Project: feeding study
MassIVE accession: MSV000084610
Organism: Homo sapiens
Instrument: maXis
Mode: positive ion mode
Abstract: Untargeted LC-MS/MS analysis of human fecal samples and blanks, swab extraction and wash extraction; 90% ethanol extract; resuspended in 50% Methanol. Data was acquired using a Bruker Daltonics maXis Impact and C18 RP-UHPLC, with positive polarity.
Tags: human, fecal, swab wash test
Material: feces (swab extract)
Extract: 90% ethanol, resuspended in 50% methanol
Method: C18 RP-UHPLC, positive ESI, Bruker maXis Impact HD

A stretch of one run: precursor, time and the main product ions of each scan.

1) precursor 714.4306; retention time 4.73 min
strong (>30%): 144.108 714.431
medium (5-30%): 83.053 89.064 102.060 102.096 127.081 133.092 144.084 177.120
weak (<5%): 115.080 166.097

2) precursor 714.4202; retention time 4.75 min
strong (>30%): 144.105 714.416
medium (5-30%): 83.052 89.062 102.058 102.094 127.078 133.089 158.121 177.116
weak (<5%): 115.078 124.084 145.108

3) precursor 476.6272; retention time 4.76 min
strong (>30%): 73.031 89.062 102.070 133.089 177.116
medium (5-30%): 80.057 87.047 90.066 124.083 131.073 134.092 146.097 221.141
weak (<5%): 111.075

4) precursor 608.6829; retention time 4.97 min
strong (>30%): 89.058 102.065 124.077 133.082 177.107
medium (5-30%): 73.027 80.053 87.042 131.066 134.086 144.073 144.098 146.089 155.094 166.085 180.097 221.131 303.161

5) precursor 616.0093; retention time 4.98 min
strong (>30%): 89.058 133.082 177.107
medium (5-30%): 73.027 80.053 87.042 102.065 124.077 134.085 144.073 146.089 155.095 166.085 188.097 221.131 437.222 613.985 614.319

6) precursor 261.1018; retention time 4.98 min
strong (>30%): 261.102
medium (5-30%): 101.054 107.082 112.987 119.084 121.062 123.077 125.057 125.090 139.003 153.046 157.014 163.079 171.031 178.999 183.027 197.003 259.105

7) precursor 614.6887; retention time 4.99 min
strong (>30%): 89.058 124.077 133.082 177.107
medium (5-30%): 73.027 80.053 87.042 102.065 103.036 131.066 144.072 146.089 155.094 166.086 168.102 221.131 393.197 437.223

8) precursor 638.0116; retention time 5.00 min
strong (>30%): 89.055 124.074 133.079 177.102
medium (5-30%): 73.025 80.051 87.039 102.062 131.063 134.082 144.069 146.086 155.090 166.081 188.092 221.125 635.642
weak (<5%): 635.307

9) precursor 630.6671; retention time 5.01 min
strong (>30%): 89.055 133.078 177.102
medium (5-30%): 73.025 80.051 87.039 102.062 103.033 124.074 134.081 144.068 146.086 155.091 166.081 188.093 221.126 329.128 628.975

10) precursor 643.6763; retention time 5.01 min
strong (>30%): 89.055 133.078 177.102
medium (5-30%): 73.025 80.050 87.039 102.062 113.053 124.074 134.082 144.069 146.086 155.090 166.080 175.086 188.092 221.127 437.210

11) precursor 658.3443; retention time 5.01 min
strong (>30%): 89.055 133.078 144.069 177.102
medium (5-30%): 73.025 87.039 102.062 124.074 131.063 134.082 144.094 146.086 155.090 166.081 188.093 210.104 221.126 232.117

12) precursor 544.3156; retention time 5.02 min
strong (>30%): 144.094
medium (5-30%): 84.076 87.039 102.049 102.086 123.073 145.096 233.140

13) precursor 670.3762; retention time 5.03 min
strong (>30%): 89.055 133.078 144.093 177.102
medium (5-30%): 83.044 102.061 102.086 123.073 124.074 127.068 144.069 145.096 166.080 188.092 210.103 221.125 233.140 508.297

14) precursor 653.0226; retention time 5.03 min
strong (>30%): 89.055 133.078 177.102
medium (5-30%): 73.025 80.050 87.039 102.062 109.059 117.084 124.073 131.063 134.082 144.069 144.094 146.086 155.090 166.080 221.125

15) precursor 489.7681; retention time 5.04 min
strong (>30%): 89.055 102.062 133.078
medium (5-30%): 73.025 80.051 87.039 124.073 131.061 134.082 144.069 146.085 155.090 177.102 209.066 261.095
weak (<5%): 152.050 207.043 221.126

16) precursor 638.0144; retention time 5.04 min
strong (>30%): 89.055 124.074 133.078 177.102
medium (5-30%): 80.050 87.039 102.062 117.085 123.073 131.062 134.081 144.068 144.093 146.084 155.090 166.080 188.093 221.125

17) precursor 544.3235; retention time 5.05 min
strong (>30%): 144.096
medium (5-30%): 87.041 102.051 102.087 123.075 145.099 233.143
weak (<5%): 84.077 89.057 100.072 133.080

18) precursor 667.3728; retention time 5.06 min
strong (>30%): 89.056 102.063 133.080 144.096 177.105
medium (5-30%): 73.026 80.051 87.041 117.086 124.075 127.070 131.064 134.083 144.071 146.087 155.092 166.083 221.128

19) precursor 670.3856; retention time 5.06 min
strong (>30%): 89.056 102.063 133.080 144.095 177.104
medium (5-30%): 73.026 80.051 87.040 117.086 123.075 124.075 127.069 131.065 144.071 146.087 155.092 166.083 221.128

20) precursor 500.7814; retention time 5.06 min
strong (>30%): 261.098
medium (5-30%): 89.056 133.080 177.104 262.102
weak (<5%): 73.026 102.063 124.075

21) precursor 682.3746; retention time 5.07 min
strong (>30%): 89.056 133.080 177.104
medium (5-30%): 73.026 80.051 87.040 102.063 124.075 131.065 134.083 144.071 146.087 155.093 166.083 188.095 221.128
weak (<5%): 168.099

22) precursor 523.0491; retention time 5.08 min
strong (>30%): 73.027 89.057 102.064 133.081 177.106
medium (5-30%): 80.052 87.042 124.076 131.065 134.085 144.072 146.088 166.084 189.097 221.130 231.105 249.115 337.144

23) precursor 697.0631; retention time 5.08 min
strong (>30%): 89.057 133.082 144.097 177.106
medium (5-30%): 73.026 80.052 87.042 102.064 123.076 124.077 144.073 146.089 155.093 158.112 166.084 221.131 233.146 508.309

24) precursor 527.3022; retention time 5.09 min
strong (>30%): 89.057 102.064 124.076 133.082 177.106
medium (5-30%): 73.027 80.053 87.041 131.065 134.085 144.071 146.089 166.084 221.132 393.196 437.222 481.247 525.271

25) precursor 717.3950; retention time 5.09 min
strong (>30%): 158.112
medium (5-30%): 83.047 116.067 116.103 123.076 159.115 233.146 522.324 540.334 558.344
weak (<5%): 127.071 559.347

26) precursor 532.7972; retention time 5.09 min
strong (>30%): 73.027 89.057 102.064 124.076 133.082 177.106
medium (5-30%): 80.052 87.042 134.084 144.073 146.088 155.094 166.085 221.130
weak (<5%): 90.061 115.072 131.065 175.089

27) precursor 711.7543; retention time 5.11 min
strong (>30%): 158.116
medium (5-30%): 83.049 116.070 116.106 123.079 233.151 522.336 540.346 558.357
weak (<5%): 127.074

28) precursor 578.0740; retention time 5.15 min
strong (>30%): 89.056 102.064 124.075 133.080 177.105
medium (5-30%): 73.026 80.052 87.041 131.064 134.083 144.070 146.088 155.092 166.083 221.129
weak (<5%): 117.086

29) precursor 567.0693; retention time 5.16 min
strong (>30%): 89.056 102.063 124.076 133.080 177.105
medium (5-30%): 73.026 80.052 87.041 111.068 131.064 134.083 144.071 146.087 155.092 166.082 221.129
weak (<5%): 113.055 168.100

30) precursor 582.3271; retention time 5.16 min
strong (>30%): 89.056 133.080 177.105
medium (5-30%): 73.026 80.052 87.041 102.064 124.076 134.084 144.071 146.087 166.083 188.095 221.129 393.192 437.216 481.241 569.291

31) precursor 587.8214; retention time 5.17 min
strong (>30%): 89.056 102.063 124.076 133.080 177.105
medium (5-30%): 73.026 80.052 87.041 131.065 134.084 144.071 146.088 155.092 166.083 221.128 464.198 465.204
weak (<5%): 117.086

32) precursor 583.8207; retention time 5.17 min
strong (>30%): 89.056 102.063 124.075 133.080 177.105
medium (5-30%): 73.026 80.052 87.041 131.064 144.071 146.088 155.092 166.083 168.100 188.096 221.129 481.239 569.290

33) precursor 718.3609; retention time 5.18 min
strong (>30%): 144.087 158.101
medium (5-30%): 83.041 102.044 102.081 115.063 116.095 123.068 127.062 145.090 159.104 233.129 522.287 540.295 558.303
weak (<5%): 116.059 586.297 718.360

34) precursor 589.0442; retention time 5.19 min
strong (>30%): 89.051 102.057 124.068 133.072 177.093
medium (5-30%): 73.021 80.046 87.035 131.056 134.075 144.062 146.078 155.083 166.073 221.115 464.168 465.175
weak (<5%): 117.079

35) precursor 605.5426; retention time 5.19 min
strong (>30%): 89.051 102.057 133.072 177.093
medium (5-30%): 73.021 80.047 87.035 124.068 131.056 144.062 146.078 155.083 166.072 168.089 188.083 221.115 393.168 437.188

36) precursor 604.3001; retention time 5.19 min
strong (>30%): 89.051 102.057 124.068 133.072 177.093
medium (5-30%): 73.021 80.047 87.036 134.075 144.061 146.078 155.082 166.072 168.089 188.083 221.115 437.189 481.210

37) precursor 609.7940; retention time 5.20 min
strong (>30%): 89.051 102.057 124.068 133.072 177.093
medium (5-30%): 73.021 80.046 87.035 131.057 134.075 144.061 146.078 155.082 166.072 221.115
weak (<5%): 117.079 168.089 175.077

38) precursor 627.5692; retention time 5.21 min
strong (>30%): 89.053 124.071 133.075 177.098
medium (5-30%): 73.023 80.049 87.037 102.060 144.065 146.082 155.086 166.077 168.093 188.087 221.120 437.200 481.221 525.244

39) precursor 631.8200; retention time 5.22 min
strong (>30%): 89.053 102.060 124.071 133.075 177.098
medium (5-30%): 73.023 80.049 87.037 117.081 131.059 134.079 144.065 146.082 155.087 166.077 175.082 221.120
weak (<5%): 188.088

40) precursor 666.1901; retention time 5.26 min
strong (>30%): 89.065 124.088 133.094 177.122
medium (5-30%): 73.033 80.059 87.050 102.074 117.098 131.078 134.097 144.085 146.102 155.108 166.100 168.117 221.151
weak (<5%): 175.106

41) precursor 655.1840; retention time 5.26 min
strong (>30%): 89.065 102.074 124.088 133.094 177.122
medium (5-30%): 73.033 80.060 87.050 117.098 131.078 134.097 144.085 146.102 155.107 166.100 168.117 221.150
weak (<5%): 175.105

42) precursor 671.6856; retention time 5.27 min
strong (>30%): 89.065 133.094 177.122
medium (5-30%): 73.033 80.060 87.050 102.074 124.088 131.077 134.097 144.085 146.102 155.108 166.099 168.116 188.114 210.128 221.151

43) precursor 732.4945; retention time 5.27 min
strong (>30%): 158.127
medium (5-30%): 83.054 116.078 116.114 159.130 574.390

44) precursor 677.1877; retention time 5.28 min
strong (>30%): 89.065 102.074 124.088 133.094 177.122
medium (5-30%): 73.033 80.060 87.050 117.098 131.078 134.097 144.085 146.102 155.108 166.100 168.117 221.151
weak (<5%): 175.106

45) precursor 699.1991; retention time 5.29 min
strong (>30%): 89.064 124.086 133.092 177.120
medium (5-30%): 73.032 80.059 87.048 102.072 117.096 131.076 134.096 144.083 146.100 155.106 166.097 168.115 175.104 221.148

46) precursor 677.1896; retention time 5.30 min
strong (>30%): 89.064 102.072 124.086 133.092 177.120
medium (5-30%): 73.032 80.059 87.049 113.065 131.076 134.095 144.084 146.100 155.106 166.097 168.114 175.105 221.149

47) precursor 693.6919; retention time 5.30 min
strong (>30%): 89.064 102.072 124.086 133.092 177.120
medium (5-30%): 73.032 80.059 87.048 117.096 131.076 134.096 144.083 146.100 155.106 166.097 168.114 188.112 221.148

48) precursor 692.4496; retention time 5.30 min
strong (>30%): 89.064 102.073 124.086 133.092 177.120
medium (5-30%): 73.032 80.059 87.048 117.097 131.076 134.095 144.083 146.100 155.106 166.098 168.115 188.111 221.148

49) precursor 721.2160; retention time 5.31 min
strong (>30%): 89.064 124.086 133.092 177.120
medium (5-30%): 73.032 80.059 87.048 102.072 117.096 131.076 134.095 144.084 146.100 155.106 166.097 168.114 175.103 221.148

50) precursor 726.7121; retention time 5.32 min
strong (>30%): 89.064 124.086 133.092 177.120
medium (5-30%): 73.032 80.058 87.048 102.072 117.096 131.076 134.095 144.083 146.100 155.106 166.097 168.114 188.111 221.148

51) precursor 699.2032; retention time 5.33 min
strong (>30%): 89.064 102.072 124.086 133.092 177.120
medium (5-30%): 73.032 80.059 87.048 117.096 131.076 134.095 144.084 144.108 146.100 155.106 166.097 168.114 221.148

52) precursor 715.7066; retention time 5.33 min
strong (>30%): 89.064 102.072 124.086 133.092 158.124 177.120
medium (5-30%): 73.032 80.058 87.048 115.081 131.076 144.084 146.100 155.106 166.097 168.115 221.148 558.387

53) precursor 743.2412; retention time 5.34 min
strong (>30%): 89.065 124.088 133.094 177.122
medium (5-30%): 73.033 80.060 87.049 102.074 117.098 131.078 134.097 144.085 146.102 155.108 168.117 175.106 221.151
weak (<5%): 166.099

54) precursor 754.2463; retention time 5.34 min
strong (>30%): 89.065 124.088 133.094 177.122
medium (5-30%): 73.033 80.060 87.049 102.074 117.098 131.078 134.097 144.085 146.102 155.108 166.099 168.117 175.106 221.151

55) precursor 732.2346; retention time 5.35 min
strong (>30%): 89.065 102.074 124.088 133.094 158.127 177.122
medium (5-30%): 73.033 80.060 87.049 117.098 131.078 134.097 144.085 146.102 155.108 168.116 175.105 221.150

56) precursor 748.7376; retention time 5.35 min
strong (>30%): 89.065 102.074 124.088 133.094 177.122
medium (5-30%): 73.033 80.060 87.050 117.097 131.077 134.097 144.085 146.102 155.108 166.099 168.117 175.106 221.151

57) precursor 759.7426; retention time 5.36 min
strong (>30%): 89.065 124.088 133.093 177.122
medium (5-30%): 73.033 80.059 87.049 102.074 117.098 131.078 134.097 144.085 146.102 155.108 166.099 168.117 188.113 221.151

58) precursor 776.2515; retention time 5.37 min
strong (>30%): 89.064 124.086 133.092 177.120
medium (5-30%): 73.032 80.058 87.048 102.072 117.096 131.076 134.095 144.083 146.100 155.106 168.114 175.104 221.148
weak (<5%): 166.097

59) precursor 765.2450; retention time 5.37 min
strong (>30%): 89.064 102.072 124.086 133.092 177.120
medium (5-30%): 73.032 80.058 87.048 117.096 131.076 134.095 144.083 146.100 155.105 168.114 175.104 221.148
weak (<5%): 113.065

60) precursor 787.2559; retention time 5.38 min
strong (>30%): 89.064 124.086 133.092 177.120
medium (5-30%): 73.032 80.059 87.048 102.072 117.096 131.076 134.095 144.083 146.100 155.106 168.114 175.104 221.148
weak (<5%): 113.064

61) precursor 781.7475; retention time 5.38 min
strong (>30%): 89.064 124.086 133.092 177.120
medium (5-30%): 73.032 80.058 87.048 102.072 117.096 131.076 144.083 146.100 155.105 166.097 168.114 175.104 188.111 221.147

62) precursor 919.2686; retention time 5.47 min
strong (>30%): 89.057 133.081 177.106
medium (5-30%): 73.026 80.052 87.041 102.064 117.087 124.076 131.065 134.085 144.072 146.088 155.093 166.084 168.101 175.090 221.130

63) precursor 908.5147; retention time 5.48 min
strong (>30%): 89.057 133.081 177.106
medium (5-30%): 73.026 80.052 87.041 102.064 117.087 124.076 131.066 134.084 144.072 146.088 155.094 166.084 168.101 175.090 221.130

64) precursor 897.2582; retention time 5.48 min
strong (>30%): 89.057 124.076 133.081 177.106
medium (5-30%): 73.026 87.041 102.064 113.056 117.087 131.066 134.084 144.072 146.088 155.093 166.084 168.101 175.089 221.130

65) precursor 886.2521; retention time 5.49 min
strong (>30%): 89.057 124.076 133.081 177.105
medium (5-30%): 73.027 80.053 87.041 102.064 117.087 131.066 144.072 146.088 155.093 166.084 168.101 175.089 199.117 221.130

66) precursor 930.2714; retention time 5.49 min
strong (>30%): 89.057 133.081 177.105
medium (5-30%): 87.041 102.064 117.087 124.076 131.066 134.084 144.072 146.088 155.093 166.084 168.101 175.090 188.096 199.118 221.130

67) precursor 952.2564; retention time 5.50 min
strong (>30%): 89.054 133.077 177.100
medium (5-30%): 87.038 102.061 113.052 117.083 124.072 131.061 134.080 144.067 146.084 155.088 166.078 168.095 175.084 188.090 221.123

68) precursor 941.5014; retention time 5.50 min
strong (>30%): 89.054 133.077 177.100
medium (5-30%): 80.050 87.039 102.061 117.083 124.072 131.061 134.080 144.067 146.084 155.088 166.079 168.095 175.083 188.090 221.123

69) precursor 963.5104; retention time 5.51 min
strong (>30%): 89.054 133.077 177.100
medium (5-30%): 80.049 87.039 102.061 117.083 124.072 131.061 134.080 144.067 146.084 155.088 166.079 168.096 175.084 188.090 221.123

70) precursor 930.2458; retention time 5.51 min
strong (>30%): 89.054 124.072 133.077 177.100
medium (5-30%): 80.050 87.039 102.061 117.083 131.061 134.080 144.067 146.084 155.089 166.079 168.095 175.084 188.090 221.123

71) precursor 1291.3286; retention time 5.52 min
strong (>30%): 89.054 133.077 177.100 1291.323
medium (5-30%): 87.039 117.083 124.072 131.062 144.067 157.074 166.079 175.085 188.090 210.102 221.123 265.147 1289.326 1289.662

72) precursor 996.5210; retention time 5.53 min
strong (>30%): 89.054 133.076 177.099
medium (5-30%): 87.038 102.060 117.082 124.071 131.061 134.079 144.066 146.083 155.087 166.078 168.094 175.083 188.089 210.100 221.121

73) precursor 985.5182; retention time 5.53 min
strong (>30%): 89.054 133.076 177.099
medium (5-30%): 87.038 102.060 117.082 124.072 131.060 144.066 146.083 155.088 166.078 168.094 175.083 188.089 199.111 210.100 221.121

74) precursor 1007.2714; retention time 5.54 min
strong (>30%): 89.054 133.076 177.099
medium (5-30%): 87.038 102.060 117.082 124.072 131.060 134.080 144.066 146.083 155.088 166.078 168.094 175.083 188.089 210.101 221.122
